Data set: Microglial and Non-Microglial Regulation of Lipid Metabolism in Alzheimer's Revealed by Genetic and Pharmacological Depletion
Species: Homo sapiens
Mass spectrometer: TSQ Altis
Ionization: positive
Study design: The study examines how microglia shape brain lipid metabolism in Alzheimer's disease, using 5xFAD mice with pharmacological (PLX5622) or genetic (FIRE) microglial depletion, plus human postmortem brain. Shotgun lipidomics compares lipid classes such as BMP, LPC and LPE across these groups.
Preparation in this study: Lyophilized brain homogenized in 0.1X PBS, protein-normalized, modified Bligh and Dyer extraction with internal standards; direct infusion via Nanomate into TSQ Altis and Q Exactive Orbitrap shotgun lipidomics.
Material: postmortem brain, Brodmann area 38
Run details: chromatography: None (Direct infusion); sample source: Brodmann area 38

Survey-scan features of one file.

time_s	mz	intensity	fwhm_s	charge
6	751.8	4.4e5	9	-
7	961.8	1.5e6	4	1
7	585.1	4.9e5	38	-
7	583.2	4.8e5	34	-
8	727.4	4.8e5	5	-
8	609.7	4.2e5	8	-
10	625.8	6.3e5	10	-
10	669.8	6.2e5	8	-
10	601.8	4.1e5	8	-
11	623.1	4.5e5	12	-
12	621.0	8.5e5	21	-
12	643.3	8.3e5	5	-
12	622.4	7.6e5	16	-
12	821.8	3.8e5	11	-
14	597.3	1.1e6	3	-
14	617.8	4.5e5	15	-
14	720.9	3.9e5	12	-
14	915.2	3.7e5	13	-
15	657.3	7.3e5	22	-
15	758.1	6.2e5	12	-
15	614.5	4.8e5	13	-
15	656.3	4.7e5	19	-
15	826.4	4.6e5	16	-
15	722.6	4.6e5	11	-
16	703.6	6.2e5	35	-
16	635.0	5.4e5	15	-
16	627.5	4.1e5	14	-
16	808.1	4.0e5	18	-
17	558.2	6.7e5	5	1
17	559.2	6.2e5	10	-
17	665.4	5.9e5	10	-
17	557.4	4.4e5	17	-
17	803.2	3.8e5	13	-
18	728.3	4.5e5	6	-
19	801.7	6.5e5	22	-
19	639.8	4.5e5	7	-
20	824.8	6.5e5	11	-
20	572.7	5.7e5	16	1
20	649.9	5.0e5	9	1
20	705.8	4.8e5	7	-
20	725.0	4.7e5	22	-
21	669.7	9.2e5	9	-
21	685.9	8.6e5	16	-
21	551.2	7.8e5	5	-
21	689.3	6.0e5	21	-
21	693.7	5.5e5	11	-
21	614.8	4.6e5	19	-
21	698.0	4.1e5	4	-
21	602.9	4.0e5	14	-
22	577.0	5.2e5	8	1
22	640.7	3.9e5	11	-
22	521.9	3.8e5	11	-
23	778.8	5.0e5	24	-
23	747.2	4.3e5	17	-
23	721.0	4.2e5	9	-
23	718.1	4.0e5	17	-
24	647.7	1.1e6	6	-
24	613.2	4.9e5	8	-
24	825.9	4.0e5	19	-
24	780.9	3.8e5	6	-
25	749.7	5.0e5	29	-
26	736.3	5.7e5	17	-
26	745.2	3.9e5	16	-
27	592.4	8.6e5	5	-
27	591.9	8.0e5	19	-
27	564.2	3.7e5	36	-
28	671.0	4.7e5	12	-
28	622.7	4.1e5	15	-
28	567.9	3.9e5	12	-
28	890.7	3.7e5	6	-
29	647.3	8.3e5	27	-
29	593.6	7.3e5	9	-
29	727.6	5.6e5	8	-
29	625.8	5.6e5	32	-
29	569.6	5.1e5	23	-
29	638.4	4.5e5	30	-
29	598.6	4.5e5	19	-
30	649.2	5.7e5	39	-
30	691.1	5.4e5	21	-
30	607.8	4.7e5	15	-
31	674.1	5.7e5	7	-
31	690.0	5.3e5	12	-
31	673.2	4.9e5	11	-
31	559.3	4.7e5	41	-
31	846.5	4.0e5	11	-
32	589.5	5.9e5	9	-
32	563.6	3.7e5	14	-
32	586.6	3.7e5	8	-
33	807.4	4.6e5	13	-
33	943.9	3.7e5	22	-
34	629.5	7.8e5	272	-
34	654.4	6.4e5	5	-
34	754.8	6.0e5	7	-
34	596.9	3.9e5	11	-
35	709.2	6.1e5	30	-
35	623.0	4.7e5	16	-
35	627.1	4.3e5	22	-
35	640.8	3.9e5	16	-
36	812.6	4.9e5	25	-
36	675.8	4.7e5	7	-
36	774.1	4.7e5	14	-
37	708.6	9.6e5	30	1
37	605.1	5.5e5	36	-
37	593.0	5.4e5	4	-
37	727.8	5.2e5	10	-
37	619.9	4.1e5	271	-
37	619.2	3.9e5	278	-
38	715.7	8.3e5	29	1
38	562.4	7.6e5	8	-
38	693.4	7.2e5	276	-
38	673.6	6.0e5	276	-
38	714.8	5.3e5	285	-
38	747.8	5.2e5	45	-
38	684.0	5.1e5	19	-
38	771.1	4.9e5	23	-
38	559.6	4.1e5	26	-
38	915.5	3.8e5	9	-
38	550.7	3.7e5	23	-
39	635.0	4.3e5	16	-
40	705.9	1.1e6	5	1
40	666.1	4.7e5	5	-
40	611.9	4.5e5	21	-
41	689.4	9.5e5	20	-
41	690.5	8.6e5	4	-
41	696.1	5.7e5	11	-
41	710.2	5.7e5	13	-
41	580.0	4.1e5	25	-
41	555.1	3.9e5	28	-
41	536.3	3.7e5	30	-
42	615.5	1.8e6	4	-
42	753.1	6.9e5	15	-
42	576.7	4.4e5	8	-
42	773.5	4.4e5	307	-
43	874.8	5.1e5	11	-
43	612.1	4.8e5	270	-
43	655.9	4.6e5	24	-
43	663.7	4.5e5	25	-
43	626.6	4.2e5	15	-
43	813.1	4.2e5	7	-
43	812.3	4.1e5	6	-
44	591.2	4.2e5	24	-
45	674.0	5.6e5	13	-
45	670.5	5.3e5	270	-
45	716.0	4.3e5	7	-
45	706.2	4.0e5	18	-
45	687.9	3.8e5	26	-
46	850.7	7.8e5	263	1
46	727.3	4.7e5	272	-
46	703.0	4.3e5	264	-
47	601.4	1.4e6	12	1
47	601.1	8.1e5	24	-
47	779.5	6.1e5	21	-
47	688.9	5.6e5	19	-
47	901.7	4.5e5	302	-
47	667.2	4.5e5	268	-
47	585.0	4.3e5	9	-
47	600.6	4.1e5	265	-
47	557.3	4.0e5	35	-
48	643.6	2.7e6	4	1
48	651.7	1.0e6	4	-
48	595.4	9.0e5	17	-
48	642.5	6.6e5	268	-
48	718.2	5.5e5	10	-
48	639.9	4.9e5	260	-
49	703.9	6.0e5	260	-
49	838.7	5.6e5	10	-
49	756.3	5.4e5	7	-
49	665.5	4.9e5	268	-
49	776.7	4.7e5	14	-
49	811.2	3.8e5	8	-
49	588.1	3.8e5	8	-
49	827.9	3.7e5	6	-
50	701.0	6.9e5	13	-
50	538.5	5.1e5	9	-
50	525.3	5.1e5	13	-
50	771.0	4.4e5	5	-
50	537.4	4.2e5	5	-
50	823.1	3.8e5	10	-
50	716.3	3.8e5	7	-
51	674.8	5.1e5	8	-
52	848.6	1.6e6	4	-
52	847.7	9.5e5	7	-
52	660.7	7.2e5	272	-
52	662.1	5.5e5	49	-
52	592.0	4.7e5	23	-
52	698.1	4.4e5	16	-
52	610.8	4.3e5	296	-
52	568.3	4.1e5	36	-
52	658.0	4.0e5	11	-
52	598.8	4.0e5	7	-
52	697.0	3.8e5	7	-
53	725.4	6.1e5	33	-
53	624.9	5.5e5	9	-
53	673.2	5.4e5	254	-
53	677.4	4.3e5	271	-
53	572.5	4.0e5	12	-
53	729.3	3.7e5	254	-
54	659.8	6.2e5	13	-
54	824.6	4.3e5	280	-
54	579.1	3.8e5	29	-
55	669.9	1.0e6	257	1
55	665.2	6.7e5	257	1
55	747.1	5.7e5	291	-
55	678.3	5.3e5	36	-
55	620.3	4.8e5	290	-
55	556.7	4.1e5	9	-
55	603.1	4.1e5	253	-
55	604.1	3.9e5	247	-
55	908.6	3.8e5	260	-
56	917.6	1.1e6	6	1
56	605.4	7.6e5	275	-
56	707.4	7.0e5	252	-
56	589.3	4.8e5	7	-
56	916.6	4.8e5	255	-
56	777.1	4.3e5	20	-
56	732.1	4.2e5	259	-
56	581.1	4.2e5	16	-
57	708.8	8.6e5	266	-
57	629.8	6.9e5	263	-
57	786.9	4.9e5	253	-
57	537.1	4.6e5	7	-
57	596.8	4.5e5	14	-
58	776.5	6.4e5	255	-
58	577.8	5.6e5	12	-
58	727.9	5.3e5	259	-
58	928.8	5.1e5	294	-
58	622.8	5.0e5	263	-
58	878.6	4.2e5	294	-
58	551.4	4.1e5	30	-
58	588.5	4.0e5	10	-
58	823.4	3.8e5	273	-
59	675.5	7.3e5	266	-
59	678.0	4.9e5	262	-
59	568.8	4.6e5	4	-
59	685.2	4.6e5	256	-
60	609.3	1.2e6	258	1
60	718.7	6.0e5	258	-
60	700.0	5.2e5	259	-
60	608.6	4.9e5	246	-
301	679.7	7.4e5	250	-
301	636.1	6.0e5	251	-
301	754.3	5.6e5	254	-
301	649.9	5.1e5	246	-
301	722.2	4.7e5	248	-
301	688.3	3.9e5	249	-
301	871.6	3.9e5	296	-
301	627.7	3.8e5	257	-
302	824.1	7.8e5	247	-
302	621.3	6.7e5	273	-
302	678.6	5.3e5	246	-
302	811.6	3.8e5	305	-
302	750.0	3.7e5	248	-
303	656.1	5.9e5	261	-
303	729.0	4.0e5	246	-
303	895.6	3.8e5	26	-
303	744.4	3.7e5	248	-
304	647.5	9.2e5	265	-
304	646.9	7.0e5	271	-
304	696.0	6.7e5	6	-
304	660.1	5.9e5	274	-
304	661.1	5.6e5	10	-
304	627.0	5.0e5	259	-
304	617.7	4.3e5	277	-
305	748.0	8.4e5	252	-
305	634.5	5.7e5	272	-
305	636.5	5.2e5	5	-
305	749.7	5.0e5	329	-
305	616.2	4.6e5	273	-
305	620.8	7.6e5	255	-
305	639.3	5.8e5	11	-
305	694.7	5.6e5	248	-
305	616.9	5.3e5	248	-
305	730.3	5.2e5	253	-
305	813.2	5.1e5	247	-
305	733.7	4.6e5	5	-
305	934.2	4.2e5	265	-
305	720.9	4.1e5	4	-
305	637.7	3.8e5	270	-
306	674.8	8.0e5	254	-
306	601.0	5.3e5	7	-
306	601.7	4.8e5	248	-
306	842.6	4.2e5	339	-
306	744.7	3.8e5	6	-
307	631.6	5.7e5	6	-
307	697.9	5.2e5	14	-
307	703.2	4.0e5	19	-
307	854.7	3.8e5	8	-
308	641.7	4.8e5	7	-
308	670.9	4.6e5	7	-
308	640.8	4.4e5	265	-
308	805.1	4.0e5	5	-
308	903.2	3.9e5	9	-
308	897.2	3.9e5	11	1
309	708.4	7.8e5	15	-
309	645.3	7.2e5	272	-
309	613.3	7.1e5	283	-
309	703.7	7.0e5	24	-
309	733.3	6.6e5	4	-
309	753.6	6.3e5	295	-
309	649.4	5.2e5	264	-
309	662.7	4.5e5	284	-
309	776.3	4.2e5	6	-
309	663.6	4.1e5	8	-
309	859.3	4.0e5	262	1
309	884.5	4.0e5	280	-
309	780.1	8.4e5	254	-
309	709.4	6.7e5	14	1
309	643.0	6.6e5	276	1
309	603.2	5.3e5	6	-
309	693.6	5.2e5	6	-
309	705.9	4.2e5	257	-
309	687.9	3.8e5	14	-
310	758.0	7.5e5	7	-
310	715.8	5.7e5	12	-
310	846.3	4.1e5	17	-
311	636.0	6.1e5	6	-
311	813.8	4.2e5	7	-
311	607.9	4.0e5	10	-
311	717.4	4.0e5	9	-
312	664.8	9.6e5	12	-
312	752.9	8.5e5	255	-
312	723.3	7.6e5	6	-
312	629.4	5.9e5	14	-
312	690.8	5.9e5	5	-
312	661.6	5.2e5	17	-
312	613.7	4.6e5	6	-
312	890.4	4.0e5	260	-
313	669.6	1.1e6	6	1
313	730.5	6.0e5	18	-
313	658.0	5.7e5	6	-
313	943.7	5.4e5	24	-
313	875.8	4.2e5	11	-
313	848.4	6.0e5	13	-
313	776.7	5.7e5	27	-
313	709.6	5.1e5	6	-
313	749.1	4.7e5	272	-
313	692.9	4.5e5	6	-
313	657.2	4.2e5	10	-
314	694.5	1.0e6	9	-
314	777.3	1.0e6	9	-
314	927.8	4.8e5	11	-
315	674.3	8.2e5	264	-
315	854.6	6.6e5	8	1
315	721.1	3.9e5	11	-
316	725.4	8.0e5	39	-
316	673.6	7.7e5	10	-
316	718.7	6.2e5	9	-
316	915.6	6.1e5	10	-
316	760.1	5.2e5	26	-
316	763.9	4.5e5	10	-
316	829.9	4.1e5	4	-
316	673.0	3.9e5	10	-
316	745.6	3.9e5	14	-
316	698.3	3.7e5	24	-
317	724.4	5.2e5	265	-
317	763.0	4.0e5	8	-
317	744.7	3.7e5	6	-
317	653.8	7.4e5	14	-
317	758.6	7.1e5	289	-
317	719.7	5.6e5	11	-
317	750.3	5.0e5	21	-
317	845.7	3.9e5	28	-
318	827.5	7.4e5	9	-
318	609.6	5.3e5	13	-
318	662.7	5.1e5	16	-
318	636.4	5.0e5	7	-
319	700.7	8.4e5	9	-
319	611.8	6.8e5	19	-
319	753.3	5.8e5	10	-
319	611.0	5.6e5	14	-
319	886.5	5.4e5	11	-
320	802.8	6.3e5	10	-
320	654.4	4.2e5	10	-
321	647.3	1.1e6	11	-
321	608.9	3.8e5	10	-
321	622.3	5.8e5	298	-
321	649.3	5.8e5	20	-
321	687.2	5.2e5	284	-
321	636.7	5.1e5	9	-
321	632.1	4.8e5	14	-
321	627.7	4.2e5	9	-
321	804.2	4.2e5	264	-
322	747.5	7.9e5	23	-
322	650.0	6.2e5	14	-
322	786.8	5.2e5	7	-
322	772.7	4.9e5	18	-
322	759.0	4.6e5	5	-
323	723.6	9.0e5	312	-
323	678.1	8.9e5	9	-
323	782.1	7.3e5	11	-
323	643.1	6.5e5	14	-
323	657.2	5.6e5	5	-
323	640.6	5.3e5	6	-
323	711.0	5.2e5	8	-
323	813.4	5.2e5	6	-
323	729.9	5.1e5	18	-
323	916.1	4.0e5	17	-
323	807.2	3.9e5	6	-
324	754.7	5.5e5	6	-
324	661.0	5.0e5	16	-
